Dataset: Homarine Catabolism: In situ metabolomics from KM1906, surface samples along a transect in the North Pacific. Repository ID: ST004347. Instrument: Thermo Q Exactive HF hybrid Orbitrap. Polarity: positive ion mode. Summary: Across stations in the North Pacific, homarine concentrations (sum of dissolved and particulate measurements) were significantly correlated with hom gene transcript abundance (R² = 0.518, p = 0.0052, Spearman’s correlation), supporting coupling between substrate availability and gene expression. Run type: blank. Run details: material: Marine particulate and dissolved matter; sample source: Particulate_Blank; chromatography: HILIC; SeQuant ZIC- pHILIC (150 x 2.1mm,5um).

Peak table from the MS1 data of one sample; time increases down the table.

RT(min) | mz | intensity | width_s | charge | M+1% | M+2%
0.15 | 171.138 | 4.4e4 | 30 | - | - | -
0.17 | 365.104 | 1.6e5 | 9 | - | - | -
0.17 | 382.130 | 1.5e5 | 91 | - | - | -
0.17 | 408.146 | 1.3e5 | 10 | - | - | -
0.17 | 285.200 | 9.8e4 | 71 | - | - | -
0.17 | 436.177 | 8.5e4 | 10 | - | - | -
0.17 | 166.050 | 3.5e4 | 18 | - | - | -
0.17 | 127.112 | 3.3e4 | 32 | - | - | -
0.17 | 452.296 | 3.0e4 | 25 | - | - | -
0.18 | 136.076 | 4.7e4 | 41 | - | - | -
0.18 | 122.060 | 4.3e4 | 31 | - | - | -
0.18 | 106.066 | 3.7e4 | 14 | - | - | -
0.18 | 115.076 | 3.5e4 | 8 | - | - | -
0.18 | 96.056 | 3.2e4 | 18 | - | - | -
0.20 | 108.081 | 1.0e5 | 43 | - | - | -
0.20 | 140.143 | 5.9e4 | 112 | - | - | -
0.20 | 151.012 | 4.2e4 | 6 | - | - | -
0.20 | 304.248 | 3.1e4 | 12 | - | - | -
0.20 | 168.158 | 3.0e4 | 10 | - | - | -
0.20 | 112.089 | 2.9e4 | 15 | - | - | -
0.20 | 81.053 | 2.8e4 | 6 | - | - | -
0.22 | 141.113 | 6.0e4 | 5 | - | - | -
0.22 | 122.547 | 3.6e4 | 59 | - | - | -
0.23 | 286.117 | 1.9e5 | 50 | - | - | -
0.23 | 431.385 | 1.4e5 | 120 | - | - | -
0.23 | 428.276 | 3.7e4 | 28 | - | - | -
0.23 | 75.103 | 3.4e4 | 13 | - | - | -
0.23 | 150.128 | 3.2e4 | 26 | - | - | -
0.23 | 200.238 | 2.9e4 | 6 | - | - | -
0.25 | 125.071 | 1.8e5 | 10 | - | - | -
0.25 | 342.108 | 9.0e4 | 91 | - | - | -
0.25 | 178.123 | 3.6e4 | 53 | - | - | -
0.30 | 195.088 | 6.5e4 | 25 | - | - | -
0.30 | 144.077 | 3.5e4 | 46 | - | - | -
0.30 | 475.298 | 3.4e4 | 92 | - | - | -
0.31 | 354.099 | 1.6e5 | 78 | - | - | -
0.31 | 382.083 | 5.1e4 | 64 | - | - | -
0.31 | 103.051 | 2.9e4 | 13 | - | - | -
0.33 | 270.038 | 4.0e4 | 40 | - | - | -
0.34 | 536.166 | 3.1e4 | 36 | - | - | -
0.36 | 139.988 | 1.3e5 | 318 | - | - | -
0.36 | 230.175 | 3.0e4 | 20 | - | - | -
0.38 | 128.954 | 5.1e4 | 86 | - | - | -
0.38 | 196.081 | 3.2e4 | 35 | - | - | -
0.38 | 318.300 | 2.9e4 | 38 | - | - | -
0.39 | 310.045 | 3.7e4 | 35 | - | - | -
0.41 | 288.113 | 7.4e4 | 49 | - | - | -
0.41 | 493.327 | 3.7e4 | 19 | - | - | -
0.41 | 150.091 | 2.9e4 | 17 | - | - | -
0.42 | 149.117 | 5.3e4 | 40 | - | - | -
0.42 | 709.515 | 4.1e4 | 28 | - | - | -
0.42 | 359.205 | 2.8e4 | 62 | - | - | -
0.46 | 125.038 | 1.4e5 | 37 | - | - | -
0.46 | 141.113 | 7.0e4 | 5 | - | - | -
0.46 | 227.366 | 3.0e4 | 10 | - | - | -
0.47 | 358.201 | 1.0e5 | 100 | - | - | -
0.49 | 91.030 | 9.8e4 | 37 | - | - | -
0.50 | 241.059 | 9.5e4 | 86 | - | - | -
0.53 | 114.559 | 3.9e4 | 74 | - | - | -
0.56 | 436.342 | 1.0e5 | 130 | - | - | -
0.56 | 384.146 | 2.8e4 | 56 | - | - | -
0.61 | 141.113 | 6.5e4 | 9 | - | - | -
0.67 | 357.967 | 3.7e4 | 49 | - | - | -
0.67 | 383.114 | 3.3e4 | 42 | - | - | -
0.67 | 101.079 | 2.9e4 | 17 | - | - | -
0.71 | 186.953 | 3.0e4 | 98 | - | - | -
0.72 | 339.088 | 5.0e4 | 86 | - | - | -
0.72 | 398.994 | 4.0e4 | 94 | - | - | -
0.72 | 180.044 | 3.6e4 | 74 | - | - | -
0.77 | 181.014 | 4.6e4 | 36 | - | - | -
0.78 | 88.113 | 1.2e5 | 106 | - | - | -
0.78 | 141.113 | 8.9e4 | 14 | - | - | -
0.78 | 169.002 | 3.2e4 | 100 | - | - | -
0.80 | 141.983 | 5.1e4 | 308 | - | - | -
0.81 | 184.038 | 3.5e4 | 56 | - | - | -
0.84 | 243.055 | 4.0e4 | 65 | - | - | -
0.84 | 104.037 | 3.2e4 | 64 | - | - | -
0.88 | 310.061 | 3.1e4 | 20 | - | - | -
0.91 | 94.546 | 5.7e4 | 14 | - | - | -
0.94 | 60.058 | 3.2e4 | 22 | - | - | -
0.96 | 432.388 | 4.1e4 | 100 | - | - | -
0.99 | 125.038 | 1.5e5 | 9 | - | - | -
1.03 | 86.061 | 1.8e5 | 69 | - | - | -
1.06 | 198.128 | 3.5e4 | 120 | - | - | -
1.06 | 368.098 | 3.1e4 | 21 | - | - | -
1.11 | 195.123 | 3.6e4 | 92 | - | - | -
1.16 | 165.071 | 3.3e4 | 53 | - | - | -
1.17 | 194.997 | 5.6e4 | 304 | - | - | -
1.19 | 178.986 | 9.7e4 | 315 | - | - | -
1.21 | 182.118 | 2.9e4 | 20 | - | - | -
1.22 | 91.030 | 1.2e5 | 39 | - | - | -
1.22 | 94.546 | 6.0e4 | 17 | - | - | -
1.22 | 106.053 | 3.7e4 | 127 | - | - | -
1.24 | 82.053 | 3.1e4 | 48 | - | - | -
1.27 | 216.095 | 3.7e4 | 97 | - | - | -
1.28 | 357.099 | 3.5e4 | 51 | - | - | -
1.30 | 294.952 | 4.3e4 | 33 | - | - | -
1.30 | 314.148 | 4.0e4 | 75 | - | - | -
1.36 | 60.058 | 3.4e4 | 33 | - | - | -
1.36 | 396.916 | 2.9e4 | 94 | - | - | -
1.39 | 335.011 | 3.9e4 | 6 | - | - | -
1.41 | 294.206 | 3.0e4 | 85 | - | - | -
1.42 | 234.185 | 4.0e4 | 66 | - | - | -
1.42 | 332.186 | 3.8e4 | 63 | - | - | -
1.49 | 180.982 | 4.3e4 | 229 | - | - | -
1.49 | 243.159 | 3.0e4 | 16 | - | - | -
1.50 | 169.086 | 6.5e4 | 7 | - | - | -
1.50 | 64.017 | 2.8e4 | 82 | - | - | -
1.52 | 415.212 | 9.5e4 | 13 | 1 | 35 | -
1.52 | 344.219 | 5.6e4 | 6 | - | - | -
1.52 | 251.985 | 2.9e4 | 75 | - | - | -
1.53 | 432.238 | 1.4e5 | 12 | 1 | 26 | -
1.53 | 460.270 | 1.4e5 | 12 | 1 | 29 | -
1.53 | 243.183 | 7.9e4 | 9 | 2 | 24 | -
1.53 | 265.062 | 5.6e4 | 5 | - | - | -
1.53 | 311.186 | 4.4e4 | 8 | - | - | -
1.53 | 94.547 | 3.9e4 | 38 | - | - | -
1.53 | 330.264 | 3.6e4 | 25 | - | - | -
1.53 | 253.180 | 3.6e4 | 16 | - | - | -
1.53 | 214.984 | 3.1e4 | 29 | - | - | -
1.55 | 354.228 | 4.4e4 | 11 | - | - | -
1.56 | 314.233 | 3.7e4 | 15 | - | - | -
1.58 | 300.217 | 1.4e5 | 8 | 1 | 15 | -
1.58 | 356.243 | 4.4e4 | 11 | - | - | -
1.58 | 269.175 | 2.9e4 | 8 | - | - | -
1.59 | 256.167 | 1.5e5 | 6 | - | - | -
1.59 | 255.159 | 7.3e4 | 7 | - | - | -
1.59 | 233.091 | 4.8e4 | 5 | - | - | -
1.59 | 302.233 | 3.5e4 | 15 | - | - | -
1.61 | 251.047 | 8.5e4 | 6 | - | - | -
1.61 | 155.047 | 8.3e4 | 6 | - | - | -
1.61 | 289.087 | 4.7e4 | 6 | - | - | -
1.61 | 344.243 | 3.8e4 | 13 | - | - | -
1.61 | 292.223 | 3.5e4 | 8 | - | - | -
1.61 | 221.154 | 3.1e4 | 10 | - | - | -
1.62 | 362.170 | 6.9e4 | 7 | 1 | 40 | -
1.64 | 318.112 | 7.3e4 | 11 | - | - | -
1.64 | 288.217 | 4.7e4 | 28 | - | - | -
1.66 | 223.097 | 1.3e5 | 32 | - | - | -
1.66 | 316.212 | 9.0e4 | 20 | - | - | -
1.66 | 268.155 | 6.1e4 | 8 | - | - | -
1.66 | 338.209 | 5.9e4 | 8 | - | - | -
1.66 | 103.087 | 3.5e4 | 97 | - | - | -
1.66 | 239.164 | 3.4e4 | 12 | - | - | -
1.67 | 150.027 | 5.6e4 | 30 | - | - | -
1.67 | 330.228 | 4.3e4 | 29 | - | - | -
1.67 | 101.060 | 4.1e4 | 61 | - | - | -
1.67 | 191.164 | 3.8e4 | 18 | - | - | -
1.67 | 292.176 | 3.6e4 | 11 | - | - | -
1.69 | 291.123 | 6.3e4 | 7 | - | - | -
1.69 | 217.162 | 4.4e4 | 7 | - | - | -
1.69 | 251.128 | 2.9e4 | 7 | - | - | -
1.70 | 113.060 | 6.8e4 | 10 | - | - | -
1.70 | 135.117 | 3.1e4 | 12 | - | - | -
1.70 | 284.186 | 2.9e4 | 13 | - | - | -
1.70 | 372.238 | 2.8e4 | 18 | - | - | -
1.72 | 149.060 | 1.5e5 | 14 | - | - | -
1.72 | 208.191 | 8.7e4 | 8 | - | - | -
1.72 | 251.185 | 6.9e4 | 9 | - | - | -
1.72 | 101.097 | 4.1e4 | 7 | - | - | -
1.72 | 207.159 | 3.7e4 | 9 | - | - | -
1.73 | 289.107 | 5.5e4 | 6 | - | - | -
1.73 | 211.097 | 4.9e4 | 12 | - | - | -
1.73 | 608.386 | 4.8e4 | 8 | - | - | -
1.73 | 343.154 | 4.3e4 | 110 | - | - | -
1.73 | 245.159 | 4.1e4 | 13 | - | - | -
1.73 | 115.076 | 3.6e4 | 41 | - | - | -
1.73 | 286.202 | 3.6e4 | 19 | - | - | -
1.73 | 225.149 | 3.5e4 | 23 | - | - | -
1.73 | 346.259 | 3.0e4 | 15 | - | - | -
1.75 | 272.170 | 1.9e5 | 11 | 1 | 18 | 11
1.75 | 89.060 | 1.7e5 | 8 | - | - | -
1.75 | 229.144 | 6.0e4 | 13 | - | - | -
1.75 | 360.202 | 4.3e4 | 22 | - | - | -
1.75 | 344.207 | 4.2e4 | 10 | - | - | -
1.75 | 239.128 | 3.8e4 | 28 | - | - | -
1.75 | 330.191 | 3.6e4 | 44 | - | - | -
1.75 | 83.086 | 3.1e4 | 7 | - | - | -
1.75 | 400.888 | 3.0e4 | 96 | - | - | -
1.76 | 564.359 | 1.9e5 | 11 | 1 | 22 | -
1.76 | 211.133 | 1.4e5 | 9 | - | - | -
1.76 | 274.201 | 1.3e5 | 10 | - | - | -
1.76 | 220.133 | 8.4e4 | 17 | - | - | -
1.76 | 95.050 | 7.8e4 | 48 | - | - | -
1.76 | 123.117 | 4.2e4 | 21 | - | - | -
1.76 | 221.170 | 3.8e4 | 12 | - | - | -
1.76 | 307.097 | 3.6e4 | 18 | - | - | -
1.76 | 316.176 | 3.5e4 | 27 | - | - | -
1.76 | 390.248 | 3.2e4 | 15 | - | - | -
1.76 | 200.165 | 3.1e4 | 20 | - | - | -
1.76 | 328.212 | 3.0e4 | 15 | - | - | -
1.76 | 214.180 | 2.8e4 | 20 | - | - | -
1.80 | 218.139 | 8.9e4 | 8 | - | - | -
1.80 | 181.122 | 4.5e4 | 57 | - | - | -
1.80 | 164.971 | 4.3e4 | 55 | - | - | -
1.81 | 108.905 | 2.0e5 | 6 | - | - | -
1.81 | 420.182 | 1.4e5 | 15 | - | - | -
1.81 | 323.866 | 1.3e5 | 4 | - | - | -
1.81 | 521.337 | 1.3e5 | 10 | 1 | 27 | -
1.81 | 346.223 | 8.7e4 | 22 | - | - | -
